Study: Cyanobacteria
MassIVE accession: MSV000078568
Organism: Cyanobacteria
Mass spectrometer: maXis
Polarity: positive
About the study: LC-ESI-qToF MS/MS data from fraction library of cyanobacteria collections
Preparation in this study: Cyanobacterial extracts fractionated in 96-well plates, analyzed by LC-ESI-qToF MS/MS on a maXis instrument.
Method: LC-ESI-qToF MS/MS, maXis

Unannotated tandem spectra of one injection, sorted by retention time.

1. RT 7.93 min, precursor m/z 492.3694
m/z (Th) = 107.130; 161.104; 193.104; 270.328; 282.147; 306.202; 342.291; 465.749; 477.390; 478.391; 480.813; 489.318; 490.356; 492.365
abundance = 5; 5; 6; 5; 5; 9; 6; 5; 5; 10; 5; 5; 6; 100

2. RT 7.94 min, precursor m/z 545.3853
m/z (Th) = 145.103; 262.940; 275.203; 292.158; 307.234; 331.140; 333.205; 419.272; 420.306; 476.282; 477.316; 526.872; 527.896; 545.382
abundance = 8; 8; 12; 7; 7; 7; 19; 15; 7; 8; 26; 7; 7; 100

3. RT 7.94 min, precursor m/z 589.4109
m/z (Th) = 140.948; 152.990; 169.168; 254.084; 261.120; 279.194; 419.280; 462.273; 502.212; 572.459; 572.494; 587.383; 587.441; 589.406
abundance = 10; 11; 10; 10; 10; 28; 13; 10; 10; 13; 13; 18; 12; 100

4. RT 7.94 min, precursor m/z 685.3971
m/z (Th) = 135.086; 187.061; 195.072; 205.000; 311.258; 320.880; 490.275; 503.305; 522.237; 571.179; 664.525; 683.370; 683.417; 685.391
abundance = 7; 10; 7; 7; 7; 6; 6; 7; 6; 6; 7; 6; 12; 100

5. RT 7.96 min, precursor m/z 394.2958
m/z (Th) = 97.103; 105.023; 159.001; 225.064; 239.765; 276.348; 333.260; 345.212; 371.278; 375.738; 391.250; 391.292; 392.303; 394.293
abundance = 6; 8; 7; 7; 7; 6; 7; 7; 8; 6; 7; 17; 13; 100

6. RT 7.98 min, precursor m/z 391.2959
m/z (Th) = 122.064; 149.027; 251.099; 262.179; 262.234; 289.159; 298.707; 310.241; 314.740; 322.236; 333.738; 377.071; 388.787; 391.293
abundance = 6; 10; 6; 6; 7; 6; 6; 6; 5; 6; 7; 6; 5; 100

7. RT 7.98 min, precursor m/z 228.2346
m/z (Th) = 95.086; 109.099; 141.956; 145.932; 150.024; 160.014; 163.939; 186.957; 202.997; 204.975; 210.218; 220.024; 228.233
abundance = 4; 5; 4; 4; 4; 5; 4; 11; 4; 5; 6; 5; 100

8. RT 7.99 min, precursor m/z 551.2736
m/z (Th) = 275.200; 293.211; 306.205; 307.217; 477.318; 478.322; 513.297; 514.308; 515.300; 548.388; 549.275; 549.320; 549.399; 551.282
abundance = 48; 19; 12; 19; 100; 22; 18; 15; 23; 16; 17; 24; 20; 33

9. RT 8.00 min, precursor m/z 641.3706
m/z (Th) = 198.068; 226.953; 252.242; 256.099; 294.970; 369.149; 373.720; 410.358; 419.279; 419.315; 622.466; 639.443; 639.518; 641.365
abundance = 2; 2; 3; 2; 2; 2; 2; 2; 3; 2; 2; 2; 2; 100

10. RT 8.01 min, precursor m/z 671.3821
m/z (Th) = 156.971; 222.071; 239.183; 256.182; 344.363; 419.292; 466.918; 519.326; 578.770; 585.303; 642.467; 668.405; 669.439; 671.375
abundance = 2; 2; 2; 2; 2; 2; 2; 4; 2; 2; 3; 2; 2; 100

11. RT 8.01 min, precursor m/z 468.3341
m/z (Th) = 210.184; 328.293; 344.193; 352.288; 353.297; 367.255; 396.855; 404.314; 405.325; 414.727; 422.324; 423.329; 465.371; 466.535
abundance = 10; 11; 13; 16; 10; 11; 10; 30; 23; 11; 15; 16; 10; 100

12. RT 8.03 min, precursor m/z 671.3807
m/z (Th) = 178.052; 182.081; 187.070; 243.120; 257.224; 389.238; 391.301; 519.335; 519.812; 605.503; 668.404; 669.399; 669.455; 671.374
abundance = 4; 3; 3; 4; 4; 4; 3; 5; 4; 5; 4; 3; 5; 100

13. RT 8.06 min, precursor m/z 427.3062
m/z (Th) = 124.082; 127.113; 157.100; 165.994; 188.087; 270.060; 309.173; 320.075; 345.194; 350.222; 394.258; 408.300; 408.804; 427.305
abundance = 7; 8; 7; 8; 16; 10; 8; 7; 7; 8; 9; 16; 7; 100

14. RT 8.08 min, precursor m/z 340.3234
m/z (Th) = 203.090; 232.929; 255.167; 260.075; 261.083; 279.267; 280.215; 308.163; 309.306; 313.812; 323.293; 330.779; 338.312; 340.320
abundance = 12; 10; 10; 63; 15; 9; 9; 11; 9; 10; 13; 9; 17; 100

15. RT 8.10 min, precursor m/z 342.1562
m/z (Th) = 130.116; 229.235; 259.819; 260.076; 261.075; 262.071; 277.119; 302.211; 303.350; 305.266; 323.287; 331.724; 340.322; 342.153
abundance = 9; 8; 8; 100; 24; 18; 9; 8; 8; 9; 11; 8; 29; 33

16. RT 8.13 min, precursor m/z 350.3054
m/z (Th) = 167.124; 195.142; 209.118; 221.113; 224.882; 290.161; 293.878; 295.093; 301.264; 304.672; 328.181; 331.263; 333.227; 350.302
abundance = 8; 8; 7; 18; 7; 10; 7; 7; 8; 10; 7; 8; 9; 100

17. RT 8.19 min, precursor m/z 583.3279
m/z (Th) = 168.142; 175.136; 333.237; 376.299; 397.204; 498.305; 511.274; 546.462; 564.447; 568.376; 569.403; 580.316; 581.366; 583.323
abundance = 8; 8; 9; 8; 8; 10; 10; 8; 7; 8; 9; 8; 8; 100

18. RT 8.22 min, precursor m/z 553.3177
m/z (Th) = 139.079; 189.168; 215.071; 235.099; 277.222; 386.205; 477.322; 479.339; 480.339; 543.132; 551.277; 551.345; 551.433; 553.314
abundance = 2; 2; 2; 2; 3; 2; 5; 4; 3; 2; 8; 2; 3; 100

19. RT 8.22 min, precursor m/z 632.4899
m/z (Th) = 203.051; 274.759; 318.208; 326.950; 397.153; 447.269; 555.129; 599.289; 600.873; 628.438; 629.367; 629.462; 630.341; 632.485
abundance = 6; 7; 6; 7; 6; 9; 6; 6; 6; 7; 7; 11; 7; 100

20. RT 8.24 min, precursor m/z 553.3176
m/z (Th) = 158.961; 190.029; 201.994; 202.060; 226.957; 262.208; 265.197; 441.189; 479.332; 480.341; 525.369; 550.375; 551.294; 553.312
abundance = 6; 5; 5; 5; 5; 5; 5; 6; 12; 7; 6; 5; 10; 100

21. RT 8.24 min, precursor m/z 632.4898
m/z (Th) = 139.074; 195.120; 202.127; 226.953; 305.174; 307.112; 307.153; 350.297; 369.237; 441.151; 600.385; 623.392; 629.409; 632.486
abundance = 9; 9; 10; 12; 11; 10; 14; 14; 9; 10; 10; 11; 13; 100

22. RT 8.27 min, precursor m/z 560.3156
m/z (Th) = 107.089; 146.063; 207.183; 235.130; 252.124; 261.204; 285.086; 478.229; 525.361; 526.362; 528.440; 557.393; 558.391; 560.312
abundance = 9; 8; 9; 14; 8; 10; 9; 16; 10; 9; 10; 30; 25; 100

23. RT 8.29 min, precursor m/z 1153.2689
m/z (Th) = 149.022; 150.024; 193.050; 226.954; 237.065; 237.138; 307.206; 385.093; 386.097; 387.108; 577.134; 578.136; 618.323; 1153.257
abundance = 16; 7; 61; 14; 7; 8; 8; 59; 20; 15; 64; 26; 8; 100

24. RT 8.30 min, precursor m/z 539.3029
m/z (Th) = 201.054; 207.151; 233.193; 234.203; 254.910; 387.261; 409.392; 409.730; 506.297; 523.826; 537.282; 537.333; 537.385; 537.583
abundance = 55; 56; 100; 53; 57; 56; 64; 68; 62; 61; 79; 82; 53; 85

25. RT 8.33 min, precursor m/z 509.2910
m/z (Th) = 171.104; 181.095; 195.174; 275.196; 278.215; 295.224; 330.244; 365.211; 366.200; 366.227; 506.379; 507.327; 507.384; 509.288
abundance = 5; 5; 7; 6; 5; 8; 7; 11; 5; 5; 34; 6; 25; 100

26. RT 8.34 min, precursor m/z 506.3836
m/z (Th) = 195.125; 246.087; 259.097; 275.198; 278.207; 295.223; 297.234; 306.201; 365.213; 460.341; 474.369; 482.744; 503.338; 506.382
abundance = 13; 12; 15; 39; 16; 18; 14; 18; 27; 19; 13; 13; 30; 100

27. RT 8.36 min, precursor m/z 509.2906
m/z (Th) = 224.104; 277.219; 278.214; 279.227; 295.230; 365.212; 366.222; 397.272; 430.220; 506.383; 507.277; 507.321; 507.385; 509.287
abundance = 6; 7; 9; 6; 9; 10; 8; 6; 6; 23; 9; 8; 20; 100

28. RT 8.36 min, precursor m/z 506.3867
m/z (Th) = 109.097; 149.136; 195.172; 196.175; 197.177; 249.148; 275.198; 279.164; 295.226; 405.265; 503.337; 504.300; 504.343; 506.383
abundance = 15; 17; 25; 15; 18; 16; 28; 16; 19; 34; 39; 17; 74; 100

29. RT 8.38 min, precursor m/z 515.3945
m/z (Th) = 98.062; 151.113; 206.968; 222.976; 231.113; 376.669; 382.663; 479.209; 479.334; 480.337; 495.352; 513.316; 513.366; 515.393
abundance = 2; 2; 2; 2; 2; 2; 2; 2; 3; 3; 2; 3; 2; 100

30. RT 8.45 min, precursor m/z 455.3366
m/z (Th) = 155.035; 244.798; 262.146; 307.276; 365.735; 371.174; 383.161; 401.818; 419.339; 424.362; 453.316; 453.540; 453.777; 455.337
abundance = 6; 7; 6; 5; 6; 5; 6; 5; 5; 6; 16; 5; 6; 100

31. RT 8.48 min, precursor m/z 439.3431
m/z (Th) = 156.140; 158.996; 186.106; 249.081; 298.201; 330.078; 399.212; 401.218; 406.044; 417.259; 421.309; 430.734; 437.251; 439.339
abundance = 5; 5; 5; 6; 5; 6; 20; 5; 5; 5; 5; 5; 5; 100

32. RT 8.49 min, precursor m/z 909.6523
m/z (Th) = 123.082; 135.085; 226.956; 339.223; 392.230; 399.210; 402.232; 403.834; 448.296; 536.326; 763.379; 905.528; 907.474; 909.641
abundance = 12; 11; 20; 13; 11; 16; 11; 11; 13; 17; 17; 11; 16; 100

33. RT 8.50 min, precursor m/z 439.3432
m/z (Th) = 103.038; 156.134; 209.040; 217.079; 228.269; 289.304; 322.196; 343.705; 358.906; 389.190; 393.315; 399.211; 400.221; 437.325
abundance = 28; 28; 27; 27; 28; 27; 35; 28; 35; 39; 28; 100; 52; 39

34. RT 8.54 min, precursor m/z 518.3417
m/z (Th) = 167.088; 247.099; 269.220; 306.244; 397.481; 409.246; 410.253; 479.338; 515.321; 515.387; 516.313; 516.400; 516.835; 518.347
abundance = 25; 23; 24; 24; 24; 23; 26; 32; 39; 60; 31; 77; 26; 100

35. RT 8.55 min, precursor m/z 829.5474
m/z (Th) = 215.052; 242.212; 291.236; 315.188; 349.156; 451.249; 560.901; 770.533; 776.415; 807.469; 826.481; 827.476; 827.526; 829.539
abundance = 10; 11; 9; 10; 12; 17; 10; 9; 10; 9; 10; 12; 12; 100

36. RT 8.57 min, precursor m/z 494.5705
m/z (Th) = 125.081; 177.108; 189.094; 226.960; 234.105; 242.280; 343.248; 383.695; 428.199; 458.247; 475.392; 484.822; 492.546; 494.567
abundance = 8; 6; 6; 8; 7; 6; 8; 8; 6; 8; 7; 8; 7; 100

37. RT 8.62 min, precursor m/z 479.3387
m/z (Th) = 131.084; 191.041; 249.119; 256.299; 293.161; 309.274; 336.217; 346.967; 347.671; 403.342; 411.742; 422.233; 445.280; 477.317
abundance = 69; 84; 85; 68; 79; 66; 69; 100; 98; 79; 71; 89; 66; 90

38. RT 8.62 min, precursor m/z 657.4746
m/z (Th) = 133.099; 173.043; 173.130; 207.177; 327.233; 394.251; 396.882; 476.285; 479.321; 654.430; 654.556; 655.375; 655.483; 657.466
abundance = 10; 10; 10; 12; 11; 10; 11; 10; 11; 18; 11; 35; 11; 100

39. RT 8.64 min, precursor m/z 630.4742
m/z (Th) = 133.076; 158.965; 203.175; 289.331; 315.186; 325.242; 348.206; 366.172; 371.185; 430.914; 614.892; 628.454; 628.915; 630.470
abundance = 8; 6; 6; 6; 6; 7; 8; 7; 6; 6; 6; 13; 7; 100

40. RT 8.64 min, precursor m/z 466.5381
m/z (Th) = 156.146; 161.098; 169.087; 235.944; 242.286; 332.735; 351.276; 399.213; 405.731; 420.182; 424.185; 434.401; 463.312; 466.535
abundance = 5; 6; 6; 5; 6; 6; 5; 7; 6; 6; 5; 5; 5; 100

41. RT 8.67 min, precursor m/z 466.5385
m/z (Th) = 122.060; 171.054; 263.129; 276.103; 322.685; 332.945; 348.257; 376.371; 380.159; 400.239; 404.173; 406.794; 430.780; 466.532
abundance = 8; 7; 8; 8; 7; 7; 8; 8; 8; 7; 9; 8; 8; 100

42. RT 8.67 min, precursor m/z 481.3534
m/z (Th) = 168.206; 256.256; 310.275; 326.391; 334.650; 345.734; 387.284; 426.351; 429.150; 446.343; 451.203; 478.544; 479.332; 481.346
abundance = 8; 13; 8; 7; 11; 7; 8; 7; 7; 8; 8; 6; 46; 100

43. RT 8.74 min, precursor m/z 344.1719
m/z (Th) = 133.122; 193.098; 243.069; 244.078; 260.073; 262.071; 286.101; 303.208; 321.717; 322.714; 323.726; 325.307; 342.336; 344.169
abundance = 5; 8; 9; 5; 100; 13; 5; 6; 7; 6; 5; 8; 41; 69

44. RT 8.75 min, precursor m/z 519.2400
m/z (Th) = 196.029; 215.107; 243.945; 270.197; 271.156; 331.176; 337.183; 338.714; 398.227; 438.162; 474.818; 515.433; 517.344; 519.235
abundance = 29; 37; 36; 34; 29; 34; 29; 50; 30; 30; 44; 37; 50; 100

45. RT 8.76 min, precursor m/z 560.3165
m/z (Th) = 278.210; 306.205; 307.208; 426.260; 460.220; 524.333; 560.312
abundance = 4; 100; 12; 12; 13; 6; 19

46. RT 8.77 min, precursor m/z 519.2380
m/z (Th) = 123.124; 138.097; 162.909; 164.073; 174.015; 181.124; 207.134; 222.109; 270.328; 334.246; 516.359; 516.410; 517.348; 519.237
abundance = 38; 40; 36; 45; 37; 39; 38; 37; 100; 51; 39; 43; 88; 52

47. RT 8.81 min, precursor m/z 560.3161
m/z (Th) = 143.048; 161.133; 169.102; 278.220; 306.203; 307.206; 308.215; 377.293; 388.679; 395.240; 426.255; 460.221; 462.214; 463.226
abundance = 18; 11; 11; 11; 100; 24; 11; 14; 11; 11; 21; 17; 11; 19

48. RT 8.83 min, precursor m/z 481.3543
m/z (Th) = 138.080; 169.053; 171.083; 228.266; 245.140; 283.290; 291.148; 292.269; 368.743; 409.721; 464.375; 478.216; 479.334; 481.350
abundance = 2; 1; 2; 1; 1; 1; 1; 1; 2; 1; 2; 1; 8; 100

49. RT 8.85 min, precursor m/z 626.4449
m/z (Th) = 221.001; 288.923; 319.242; 560.259; 576.478; 587.479; 588.494; 607.505; 608.445; 609.455; 614.305; 624.406; 624.452; 626.436
abundance = 9; 13; 9; 9; 9; 12; 17; 11; 12; 16; 11; 10; 10; 100

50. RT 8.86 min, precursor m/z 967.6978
m/z (Th) = 95.072; 147.005; 281.225; 382.164; 385.208; 430.218; 430.928; 432.255; 489.349; 624.402; 784.675; 820.428; 946.562; 967.691
abundance = 13; 10; 11; 14; 9; 12; 9; 10; 12; 13; 10; 11; 11; 100

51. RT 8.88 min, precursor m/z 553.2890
m/z (Th) = 288.928; 317.151; 349.090; 401.207; 479.334; 480.335; 481.338; 515.316; 517.328; 549.223; 550.369; 551.284; 551.426; 553.281
abundance = 9; 8; 7; 8; 91; 20; 8; 12; 7; 7; 7; 100; 30; 76

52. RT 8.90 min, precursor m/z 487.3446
m/z (Th) = 231.119; 247.132; 251.111; 253.149; 262.169; 281.165; 405.261; 406.262; 421.215; 428.227; 438.364; 442.195; 485.348; 487.339
abundance = 5; 5; 6; 6; 6; 5; 15; 9; 5; 6; 6; 6; 7; 100

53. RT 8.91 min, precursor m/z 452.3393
m/z (Th) = 186.020; 191.118; 220.907; 229.145; 232.051; 253.108; 260.143; 264.869; 310.317; 352.313; 390.927; 431.205; 450.326; 450.382
abundance = 67; 76; 67; 71; 64; 64; 73; 64; 67; 67; 73; 73; 100; 65

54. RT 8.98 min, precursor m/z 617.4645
m/z (Th) = 109.064; 187.150; 191.129; 230.832; 269.190; 270.086; 316.245; 405.260; 410.156; 540.186; 550.324; 614.474; 615.427; 617.460
abundance = 4; 4; 4; 5; 5; 4; 4; 7; 5; 5; 4; 5; 6; 100

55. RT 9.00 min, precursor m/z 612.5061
m/z (Th) = 190.025; 197.106; 300.163; 355.243; 372.183; 405.852; 539.275; 547.355; 574.483; 575.485; 592.489; 594.474; 609.434; 612.500
abundance = 21; 21; 20; 26; 28; 22; 19; 19; 19; 32; 29; 32; 22; 100

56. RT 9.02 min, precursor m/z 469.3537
m/z (Th) = 210.186; 224.914; 225.079; 302.003; 361.281; 377.271; 413.380; 456.222; 466.533; 467.250; 467.329; 467.539; 467.791; 469.351
abundance = 3; 2; 2; 2; 2; 3; 3; 3; 32; 4; 2; 22; 2; 100

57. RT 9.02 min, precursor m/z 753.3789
m/z (Th) = 202.133; 226.953; 300.122; 305.214; 331.354; 369.306; 419.286; 475.300; 493.363; 496.325; 511.340; 524.850; 749.932; 753.374
abundance = 10; 18; 10; 11; 10; 11; 10; 16; 10; 10; 10; 9; 10; 100

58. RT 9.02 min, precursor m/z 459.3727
m/z (Th) = 153.093; 190.094; 218.056; 222.916; 249.151; 252.090; 282.050; 296.318; 308.809; 309.280; 310.286; 390.106; 403.223; 457.349
abundance = 8; 7; 7; 8; 9; 7; 7; 7; 7; 100; 28; 8; 8; 10

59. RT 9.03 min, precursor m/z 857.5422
m/z (Th) = 226.957; 273.119; 283.097; 301.147; 315.103; 331.136; 345.678; 547.318; 560.076; 570.380; 726.443; 744.846; 854.488; 857.539
abundance = 8; 9; 8; 7; 9; 12; 7; 8; 7; 7; 7; 8; 7; 100

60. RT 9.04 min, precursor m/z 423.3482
m/z (Th) = 128.952; 172.092; 184.168; 192.104; 195.119; 220.939; 244.092; 313.210; 321.243; 357.141; 364.268; 386.271; 420.330; 423.345
abundance = 6; 8; 6; 6; 6; 6; 6; 6; 6; 6; 6; 14; 6; 100

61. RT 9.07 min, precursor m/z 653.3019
m/z (Th) = 180.996; 302.215; 503.244; 521.258; 537.255; 565.245; 566.246; 567.248; 607.255; 608.250; 637.323; 650.454; 651.466; 653.297
abundance = 6; 5; 12; 15; 6; 74; 37; 7; 7; 7; 6; 14; 10; 100

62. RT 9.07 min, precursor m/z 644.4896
m/z (Th) = 156.137; 199.089; 243.213; 278.217; 327.263; 390.236; 463.317; 467.243; 523.295; 611.399; 641.415; 642.404; 642.443; 644.485
abundance = 9; 9; 9; 12; 11; 10; 12; 26; 11; 10; 23; 15; 11; 100

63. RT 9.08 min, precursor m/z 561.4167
m/z (Th) = 306.204; 307.209; 308.218; 308.246; 333.683; 397.341; 426.259; 460.221; 461.233; 462.231; 466.539; 493.336; 559.372; 561.413
abundance = 100; 27; 8; 6; 6; 7; 12; 14; 9; 14; 6; 6; 14; 28

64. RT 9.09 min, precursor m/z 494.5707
m/z (Th) = 144.084; 215.858; 226.955; 227.077; 243.286; 260.782; 271.318; 310.286; 377.125; 379.152; 402.284; 431.380; 492.388; 494.566
abundance = 5; 5; 4; 4; 6; 4; 8; 4; 5; 5; 4; 5; 4; 100

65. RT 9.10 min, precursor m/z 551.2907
m/z (Th) = 107.047; 267.121; 298.707; 324.701; 389.233; 433.809; 475.301; 479.335; 480.342; 495.337; 515.304; 532.757; 548.386; 551.285
abundance = 10; 10; 11; 11; 11; 15; 13; 95; 26; 10; 17; 11; 10; 100

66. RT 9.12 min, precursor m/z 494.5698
m/z (Th) = 184.030; 220.933; 227.059; 242.284; 269.301; 270.331; 288.922; 293.114; 381.293; 453.332; 454.371; 492.069; 492.551; 494.566
abundance = 3; 3; 4; 3; 3; 4; 3; 3; 3; 3; 3; 3; 4; 100

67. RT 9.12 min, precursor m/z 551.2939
m/z (Th) = 133.090; 185.082; 224.071; 228.149; 245.056; 285.237; 335.197; 421.244; 479.334; 480.337; 481.343; 549.341; 549.380; 549.533
abundance = 15; 12; 13; 14; 14; 13; 13; 13; 100; 45; 20; 15; 18; 13

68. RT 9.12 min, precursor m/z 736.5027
m/z (Th) = 212.028; 263.072; 264.164; 307.136; 314.040; 339.196; 378.297; 427.236; 438.279; 475.279; 733.445; 734.463; 734.524; 736.495
abundance = 3; 3; 3; 3; 3; 3; 3; 3; 3; 3; 5; 3; 3; 100

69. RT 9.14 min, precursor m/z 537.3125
m/z (Th) = 211.134; 269.213; 313.709; 344.112; 459.164; 465.356; 466.294; 466.358; 467.357; 501.331; 503.320; 533.984; 535.350; 537.309
abundance = 3; 3; 4; 4; 3; 72; 4; 27; 7; 11; 4; 3; 5; 100

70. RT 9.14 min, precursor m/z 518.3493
m/z (Th) = 79.027; 226.948; 247.176; 247.214; 250.019; 270.320; 276.085; 278.207; 344.071; 419.278; 429.266; 500.321; 516.405; 518.347
abundance = 28; 29; 30; 37; 33; 32; 60; 30; 35; 46; 35; 40; 33; 100

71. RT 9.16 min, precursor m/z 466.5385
m/z (Th) = 159.117; 170.865; 171.120; 218.112; 296.293; 329.907; 345.191; 385.264; 428.278; 433.395; 434.307; 463.298; 464.385; 466.535
abundance = 3; 3; 3; 3; 3; 3; 3; 3; 3; 3; 3; 3; 3; 100

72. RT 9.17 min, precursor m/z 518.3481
m/z (Th) = 133.113; 163.113; 217.164; 226.949; 270.314; 316.136; 382.838; 435.278; 453.176; 454.359; 457.124; 481.826; 515.373; 516.354
abundance = 76; 64; 64; 96; 68; 70; 76; 100; 74; 68; 79; 67; 71; 67

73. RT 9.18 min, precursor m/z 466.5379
m/z (Th) = 170.077; 208.103; 222.228; 228.194; 242.283; 270.313; 402.241; 428.257; 438.284; 457.698; 463.279; 463.315; 464.327; 466.534
abundance = 3; 3; 3; 3; 4; 4; 3; 4; 3; 3; 4; 4; 3; 100

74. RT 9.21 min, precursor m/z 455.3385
m/z (Th) = 175.083; 208.169; 302.073; 308.200; 309.272; 326.129; 331.723; 424.229; 452.257; 452.801; 453.294; 453.352; 453.802; 455.334
abundance = 7; 7; 6; 6; 6; 6; 7; 10; 7; 9; 10; 7; 8; 100

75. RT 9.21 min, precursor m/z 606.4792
m/z (Th) = 136.075; 179.103; 193.121; 199.149; 259.173; 288.195; 289.183; 289.204; 355.255; 574.477; 588.460; 589.466; 604.423; 604.449
abundance = 15; 22; 15; 16; 14; 29; 18; 15; 25; 15; 100; 74; 21; 22

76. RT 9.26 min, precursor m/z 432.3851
m/z (Th) = 163.158; 176.077; 194.156; 216.926; 226.953; 234.132; 242.890; 263.139; 310.296; 317.020; 331.176; 350.888; 419.370; 432.380
abundance = 7; 7; 7; 6; 15; 7; 6; 7; 6; 7; 6; 6; 7; 100

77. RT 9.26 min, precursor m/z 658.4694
m/z (Th) = 403.246; 404.249; 658.461
abundance = 100; 25; 11

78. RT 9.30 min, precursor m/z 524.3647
m/z (Th) = 278.209; 522.597; 524.360
abundance = 5; 100; 65

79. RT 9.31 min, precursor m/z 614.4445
m/z (Th) = 153.088; 178.129; 192.841; 261.042; 276.232; 279.216; 294.946; 338.176; 359.220; 360.226; 361.229; 377.313; 408.956; 611.411
abundance = 6; 7; 6; 5; 5; 5; 7; 6; 100; 23; 8; 5; 6; 8

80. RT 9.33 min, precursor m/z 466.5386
m/z (Th) = 138.071; 143.094; 177.124; 183.014; 270.730; 271.327; 438.755; 442.045; 442.171; 446.432; 463.287; 464.342; 464.749; 466.534
abundance = 3; 3; 2; 2; 2; 3; 3; 3; 3; 2; 3; 6; 3; 100

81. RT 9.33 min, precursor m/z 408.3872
m/z (Th) = 122.099; 130.160; 131.164; 135.081; 138.090; 168.144; 184.171; 257.081; 268.263; 344.258; 376.289; 392.386; 406.702; 408.383
abundance = 11; 17; 7; 7; 20; 7; 7; 7; 7; 14; 9; 9; 8; 100

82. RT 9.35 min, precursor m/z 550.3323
m/z (Th) = 222.066; 224.066; 330.241; 334.191; 365.211; 366.214; 367.208; 368.208; 397.200; 399.198; 428.313; 464.291; 465.293; 466.287
abundance = 8; 5; 12; 5; 100; 22; 31; 7; 14; 5; 10; 25; 9; 7

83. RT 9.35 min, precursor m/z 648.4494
m/z (Th) = 113.071; 200.155; 221.064; 310.223; 311.152; 332.702; 565.448; 602.470; 644.482; 645.408; 645.487; 646.424; 646.502; 648.445
abundance = 1; 2; 2; 1; 2; 1; 2; 2; 2; 2; 4; 2; 8; 100

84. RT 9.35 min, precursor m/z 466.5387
m/z (Th) = 242.284; 247.298; 271.323; 280.125; 306.209; 329.188; 367.301; 398.279; 403.450; 407.397; 424.784; 446.457; 464.812; 466.534
abundance = 4; 2; 3; 2; 3; 2; 2; 3; 3; 3; 2; 3; 2; 100

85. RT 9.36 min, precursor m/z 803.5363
m/z (Th) = 226.949; 352.284; 374.270; 417.223; 452.249; 454.256; 522.614; 586.464; 767.556; 800.482; 800.521; 801.488; 801.551; 803.528
abundance = 13; 11; 6; 6; 6; 7; 6; 7; 10; 10; 7; 7; 6; 100

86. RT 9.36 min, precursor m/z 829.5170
m/z (Th) = 158.970; 226.954; 288.922; 294.941; 365.210; 373.909; 442.267; 478.237; 479.232; 574.317; 628.347; 825.519; 827.519; 829.512
abundance = 8; 7; 8; 8; 7; 7; 9; 18; 10; 8; 9; 7; 23; 100

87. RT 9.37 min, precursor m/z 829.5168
m/z (Th) = 226.951; 249.170; 255.148; 374.264; 466.533; 474.949; 478.244; 479.234; 507.200; 620.437; 628.881; 825.535; 827.527; 829.511
abundance = 12; 7; 8; 7; 10; 7; 10; 9; 7; 7; 8; 9; 26; 100

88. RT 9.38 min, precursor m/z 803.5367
m/z (Th) = 129.072; 188.998; 190.085; 207.019; 259.075; 424.232; 437.234; 456.241; 626.319; 664.845; 701.483; 800.489; 801.567; 803.531
abundance = 7; 7; 7; 7; 7; 7; 9; 12; 7; 7; 7; 11; 8; 100

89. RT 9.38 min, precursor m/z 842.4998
m/z (Th) = 154.122; 217.199; 232.118; 236.204; 244.051; 294.936; 394.101; 411.326; 452.278; 611.134; 647.535; 838.555; 840.592; 842.494
abundance = 8; 7; 7; 7; 7; 11; 7; 8; 8; 7; 7; 8; 9; 100

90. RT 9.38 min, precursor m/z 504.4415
m/z (Th) = 154.973; 234.184; 272.206; 288.922; 337.200; 364.351; 370.323; 371.346; 374.162; 486.352; 501.363; 502.356; 502.499; 504.439
abundance = 10; 10; 10; 18; 10; 12; 10; 10; 12; 15; 23; 23; 21; 100

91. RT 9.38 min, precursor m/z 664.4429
m/z (Th) = 401.211; 405.247; 444.798; 565.245; 566.251; 567.241; 607.387; 621.269; 622.269; 623.270; 660.486; 661.470; 662.514; 664.437
abundance = 11; 11; 11; 100; 31; 12; 11; 18; 11; 10; 11; 13; 14; 44
